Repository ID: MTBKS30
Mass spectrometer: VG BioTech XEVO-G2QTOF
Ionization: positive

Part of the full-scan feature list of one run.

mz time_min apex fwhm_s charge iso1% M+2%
499.127 2.72 6.5e2 1 - - -
762.109 2.72 4.7e2 2 - - -
871.232 2.72 6.1e2 2 1 54 -
853.216 2.72 3.7e2 3 1 49 -
1118.217 2.72 5.0e2 1 - - -
1116.196 2.73 8.8e2 0 - - -
693.184 2.73 4.0e2 3 - - -
707.189 2.73 5.6e2 2 1 42 -
325.091 2.73 8.9e2 1 - - -
515.120 2.74 9.5e2 3 - - -
354.094 2.74 5.7e2 2 - - -
287.115 2.74 4.6e2 5 - - -
689.177 2.74 5.5e2 1 - - -
747.150 2.74 4.3e2 2 1 39 -
287.110 2.74 4.0e2 1 - - -
447.109 2.75 1.1e3 3 1 20 -
408.015 2.75 4.1e2 2 - - -
517.129 2.75 1.0e3 1 - - -
517.139 2.75 9.8e2 1 - - -
447.116 2.75 8.7e2 1 - - -
689.166 2.75 4.8e2 1 - - -
158.002 2.75 5.7e2 4 - - -
273.060 2.75 3.8e2 2 - - -
179.035 2.76 4.1e2 1 - - -
165.045 2.77 4.0e2 1 - - -
709.187 2.78 4.6e2 1 - - -
130.964 2.78 4.0e2 1 - - -
709.199 2.79 6.2e2 1 - - -
692.199 2.79 5.2e2 2 - - -
130.968 2.80 5.0e2 3 - - -
393.065 2.80 4.2e2 1 - - -
709.187 2.80 4.6e2 1 - - -
517.131 2.80 4.4e2 1 - - -
162.054 2.81 9.5e2 2 - - -
146.059 2.81 5.6e2 3 - - -
281.098 2.81 5.2e2 3 - - -
182.986 2.81 4.0e2 2 - - -
206.100 2.81 6.0e2 3 - - -
110.019 2.81 4.1e2 3 - - -
413.143 2.82 7.5e2 2 - - -
447.114 2.82 4.1e2 2 - - -
337.096 2.83 6.0e2 1 - - -
515.118 2.83 4.7e2 4 - - -
709.219 2.83 3.7e2 1 - - -
341.087 2.84 5.0e2 2 - - -
111.020 2.84 3.7e2 2 - - -
337.091 2.85 5.7e2 2 - - -
205.095 2.85 7.2e2 1 - - -
128.950 2.86 3.8e2 3 - - -
344.116 2.87 4.7e2 1 - - -
320.150 2.87 5.2e2 1 - - -
355.098 2.87 3.9e2 1 - - -
344.113 2.88 4.8e2 2 1 25 -
628.159 2.88 6.2e2 2 - - -
130.966 2.88 4.5e2 4 - - -
611.172 2.89 5.5e2 2 - - -
177.054 2.89 8.1e2 2 - - -
466.105 2.89 5.1e2 1 1 28 -
515.115 2.89 3.7e2 2 - - -
111.018 2.89 4.1e2 1 - - -
242.139 2.90 4.8e2 2 - - -
447.106 2.90 4.6e2 0 - - -
341.085 2.90 4.8e2 1 - - -
709.183 2.90 4.7e2 1 - - -
710.200 2.90 4.0e2 2 - - -
515.123 2.90 6.6e2 1 1 28 -
487.153 2.90 4.3e2 1 - - -
692.190 2.91 8.4e2 1 - - -
628.151 2.91 4.7e2 1 - - -
517.128 2.91 4.1e2 2 - - -
692.198 2.91 5.9e2 2 1 49 -
487.140 2.91 5.4e2 2 - - -
447.113 2.91 5.0e2 2 - - -
709.201 2.91 8.0e2 4 - - -
628.162 2.92 7.7e2 1 - - -
776.217 2.92 8.0e2 1 - - -
517.134 2.92 6.3e2 1 - - -
515.115 2.93 7.0e2 1 - - -
466.107 2.93 5.8e2 3 - - -
811.179 2.93 4.2e2 1 - - -
611.158 2.93 1.1e3 3 - - -
320.154 2.93 4.7e2 1 - - -
692.193 2.94 5.3e2 1 - - -
517.130 2.94 4.8e2 1 - - -
301.027 2.94 3.7e2 0 - - -
628.155 2.94 8.2e2 1 - - -
776.201 2.94 4.5e2 1 - - -
301.033 2.94 3.8e2 2 - - -
776.233 2.95 5.7e2 1 - - -
709.187 2.95 5.8e2 2 - - -
465.088 2.95 5.3e2 1 - - -
515.121 2.96 4.9e2 2 - - -
355.102 2.96 4.2e2 3 - - -
158.003 2.98 6.9e2 3 - - -
627.165 2.99 4.3e2 1 - - -
775.232 2.99 7.7e2 1 - - -
139.039 2.99 6.7e2 2 - - -
691.189 2.99 5.4e2 2 - - -
165.092 2.99 4.0e2 1 - - -
130.966 3.00 7.1e2 1 - - -
775.214 3.00 3.9e2 1 - - -
128.951 3.00 3.8e2 4 - - -
515.118 3.00 4.4e2 1 - - -
339.049 3.00 4.1e2 2 - - -
355.100 3.00 3.9e2 1 - - -
325.076 3.00 4.3e2 1 - - -
515.127 3.00 3.9e2 1 - - -
325.064 3.01 4.5e2 1 - - -
919.271 3.01 6.9e2 1 - - -
517.135 3.01 3.7e2 1 - - -
110.020 3.01 3.7e2 1 - - -
325.070 3.02 5.6e2 2 - - -
339.100 3.03 4.5e2 1 - - -
761.234 3.03 3.7e2 2 - - -
197.081 3.04 3.7e2 2 - - -
451.114 3.04 5.2e2 3 - - -
451.109 3.04 3.7e2 2 - - -
339.109 3.05 6.2e2 3 1 27 -
377.064 3.05 5.5e2 2 - - -
613.168 3.05 6.2e2 2 1 22 -
287.057 3.05 5.4e2 2 - - -
148.047 3.05 9.7e2 3 - - -
165.054 3.06 8.6e2 3 - - -
287.055 3.06 4.7e2 1 - - -
613.173 3.07 4.7e2 1 - - -
173.134 3.07 4.8e2 1 - - -
353.195 3.07 5.2e2 2 - - -
596.180 3.07 4.7e2 1 - - -
191.143 3.08 8.4e2 2 - - -
209.154 3.08 6.0e2 2 - - -
400.162 3.08 5.1e2 2 - - -
181.050 3.08 8.5e2 3 - - -
191.052 3.08 4.5e2 2 - - -
181.086 3.09 4.9e2 3 - - -
173.132 3.09 4.6e2 2 - - -
353.084 3.09 5.2e2 1 - - -
773.216 3.09 4.8e2 3 - - -
612.165 3.10 4.0e2 1 - - -
356.095 3.10 4.2e2 1 - - -
965.244 3.11 4.3e2 1 - - -
691.179 3.11 4.2e2 1 - - -
111.020 3.11 4.0e2 2 - - -
474.261 3.13 1.1e3 3 - - -
613.177 3.15 3.8e2 3 - - -
372.167 3.15 9.1e2 2 - - -
919.250 3.15 5.5e2 3 - - -
166.057 3.16 3.8e2 3 - - -
596.171 3.16 6.5e2 3 - - -
795.177 3.16 4.9e2 4 - - -
920.264 3.16 4.1e2 3 - - -
787.225 3.17 8.0e2 1 - - -
919.278 3.17 7.9e2 4 1 42 -
344.139 3.18 6.0e2 1 - - -
362.122 3.18 5.8e2 2 - - -
595.173 3.19 6.6e2 1 - - -
787.240 3.19 4.7e2 1 - - -
510.270 3.19 4.2e2 1 - - -
368.103 3.20 3.7e2 1 - - -
449.102 3.20 9.0e2 1 - - -
449.115 3.20 9.0e2 1 - - -
355.103 3.21 4.1e2 2 - - -
179.060 3.21 6.3e2 1 - - -
495.216 3.21 4.7e2 1 2 49 -
440.143 3.21 3.8e2 1 - - -
145.028 3.22 7.8e2 3 - - -
301.133 3.22 4.4e2 1 - - -
370.122 3.22 7.4e2 3 1 29 -
301.128 3.22 4.3e2 1 - - -
368.111 3.22 7.0e2 2 - - -
414.178 3.23 6.6e2 2 - - -
449.107 3.23 6.2e2 1 - - -
440.148 3.23 4.3e2 1 1 40 -
758.206 3.24 7.8e2 1 1 31 -
301.130 3.24 5.0e2 1 - - -
368.111 3.25 3.7e2 1 - - -
130.965 3.25 3.7e2 1 - - -
443.117 3.26 3.9e2 1 - - -
442.119 3.26 6.0e2 2 - - -
295.102 3.27 6.9e2 3 - - -
456.073 3.27 7.1e2 2 - - -
457.073 3.27 3.7e2 1 - - -
448.218 3.27 1.1e3 2 - - -
758.217 3.27 5.1e2 3 - - -
421.190 3.28 4.9e2 3 - - -
325.139 3.28 1.1e3 3 - - -
295.108 3.28 4.2e2 2 - - -
949.269 3.28 4.3e2 2 - - -
182.982 3.28 4.0e2 1 - - -
395.070 3.29 9.5e2 1 - - -
456.070 3.29 5.1e2 1 - - -
182.079 3.30 4.8e2 1 - - -
374.139 3.30 6.7e2 2 1 18 -
206.083 3.30 5.3e2 1 - - -
374.145 3.31 8.2e2 3 1 33 -
130.966 3.31 4.7e2 5 - - -
182.082 3.31 8.4e2 1 - - -
396.074 3.32 4.8e2 2 - - -
127.078 3.32 3.8e2 1 - - -
373.065 3.32 3.9e2 1 - - -
169.976 3.33 4.0e2 2 - - -
